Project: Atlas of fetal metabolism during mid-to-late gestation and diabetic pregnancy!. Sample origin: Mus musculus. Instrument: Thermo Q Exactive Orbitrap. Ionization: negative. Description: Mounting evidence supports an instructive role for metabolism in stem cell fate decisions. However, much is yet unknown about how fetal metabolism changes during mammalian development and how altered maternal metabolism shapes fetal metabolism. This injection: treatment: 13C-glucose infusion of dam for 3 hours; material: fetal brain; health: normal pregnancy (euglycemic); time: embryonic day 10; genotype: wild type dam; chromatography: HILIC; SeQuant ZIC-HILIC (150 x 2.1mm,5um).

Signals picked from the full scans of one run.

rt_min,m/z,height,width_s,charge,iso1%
5.89,326.9604,3.1e4,22,-,-
5.89,140.9768,2.5e4,55,-,-
5.89,272.0182,2.3e4,51,-,-
5.89,171.0402,1.7e4,48,-,-
5.89,275.9347,1.4e4,55,-,-
5.89,193.0498,1.4e4,25,-,-
5.89,164.0341,1.1e4,29,-,-
5.89,297.9166,1.1e4,13,-,-
5.94,179.0340,1.2e5,29,1,20
5.94,250.0361,8.9e4,58,-,-
5.94,235.9529,7.3e4,29,-,-
5.94,122.9662,6.7e4,61,-,-
5.94,198.9533,6.0e4,97,-,-
5.94,336.8978,5.8e4,35,1,27
5.94,187.1077,4.6e4,29,-,-
5.94,177.0395,4.2e4,54,-,-
5.94,114.0222,4.0e4,25,-,-
5.94,140.9850,3.9e4,41,-,-
5.94,171.0764,3.2e4,35,-,-
5.94,254.0147,3.2e4,32,-,-
5.94,251.1007,3.2e4,19,-,-
5.94,172.0455,2.7e4,19,-,-
5.94,189.0032,2.5e4,25,-,-
5.94,194.9392,2.3e4,52,-,-
5.94,215.0465,2.1e4,48,-,-
5.94,175.0715,2.1e4,42,-,-
5.94,238.0301,2.0e4,19,-,-
5.94,114.0581,1.9e4,22,-,-
5.94,257.9240,1.8e4,81,-,-
5.94,470.0078,1.8e4,19,-,-
5.94,358.8799,1.7e4,22,-,-
5.94,214.0707,1.4e4,75,-,-
5.94,188.0234,1.4e4,16,-,-
5.94,212.0382,1.4e4,13,-,-
5.94,304.9804,1.4e4,16,-,-
5.94,259.9202,1.3e4,51,-,-
5.94,127.9976,1.2e4,29,-,-
5.94,72.9683,1.0e4,48,-,-
5.99,258.9205,7.5e4,74,-,-
5.99,288.0208,6.5e4,25,-,-
5.99,215.0917,6.0e4,32,-,-
5.99,182.9962,4.3e4,90,-,-
5.99,420.1436,3.0e4,32,-,-
5.99,154.0472,2.9e4,25,-,-
5.99,243.0867,1.9e4,87,-,-
5.99,310.9015,1.8e4,72,-,-
5.99,210.0430,1.7e4,22,-,-
5.99,197.9567,1.6e4,65,-,-
5.99,94.9824,1.5e4,91,-,-
5.99,148.0320,1.5e4,51,-,-
5.99,158.0810,1.4e4,45,-,-
5.99,313.9304,1.3e4,16,-,-
5.99,245.1025,1.2e4,41,-,-
5.99,141.0908,1.1e4,25,-,-
5.99,247.0817,1.0e4,19,-,-
6.05,194.9048,1.7e5,19,-,-
6.05,116.9272,1.4e5,19,-,-
6.05,383.1219,1.2e5,16,-,-
6.05,154.9460,8.7e4,52,-,-
6.05,131.0449,8.2e4,22,-,-
6.05,88.0390,7.9e4,25,-,-
6.05,282.0839,6.3e4,25,-,-
6.05,242.0404,6.2e4,19,-,-
6.05,143.0337,5.0e4,47,-,-
6.05,212.0225,4.9e4,19,-,-
6.05,413.1355,4.8e4,19,-,-
6.05,114.0865,4.3e4,19,-,-
6.05,411.0889,4.1e4,35,-,-
6.05,305.0108,3.6e4,19,-,-
6.05,139.0057,3.1e4,51,-,-
6.05,152.0201,2.8e4,22,-,-
6.05,154.0244,2.7e4,25,-,-
6.05,218.0298,2.7e4,25,-,-
6.05,218.0215,2.7e4,19,-,-
6.05,308.0122,1.9e4,13,-,-
6.05,310.1292,1.8e4,48,-,-
6.05,258.0145,1.7e4,13,-,-
6.05,233.9235,1.6e4,16,-,-
6.05,210.9308,1.5e4,19,-,-
6.05,342.1332,1.2e4,16,-,-
6.05,142.0133,1.1e4,16,-,-
6.10,151.0599,1.7e5,25,1,9
6.10,252.1084,1.6e5,22,1,10
6.10,270.0649,9.5e4,25,-,-
6.10,173.9564,8.1e4,45,1,14
6.10,277.0858,5.9e4,19,-,-
6.10,336.0596,5.7e4,22,-,-
6.10,174.9535,4.9e4,48,-,-
6.10,182.9389,4.5e4,16,-,-
6.10,283.0292,3.0e4,25,-,-
6.10,205.0817,2.5e4,22,-,-
6.10,333.0117,1.4e4,13,-,-
6.16,341.1710,1.5e5,19,1,15
6.16,229.0474,1.3e5,19,-,-
6.16,132.0289,1.1e5,35,-,-
6.16,348.0864,9.8e4,19,-,-
6.16,363.1530,5.9e4,19,-,-
6.16,155.0198,4.7e4,22,-,-
6.16,325.1432,2.7e4,32,-,-
6.16,145.0606,2.7e4,32,-,-
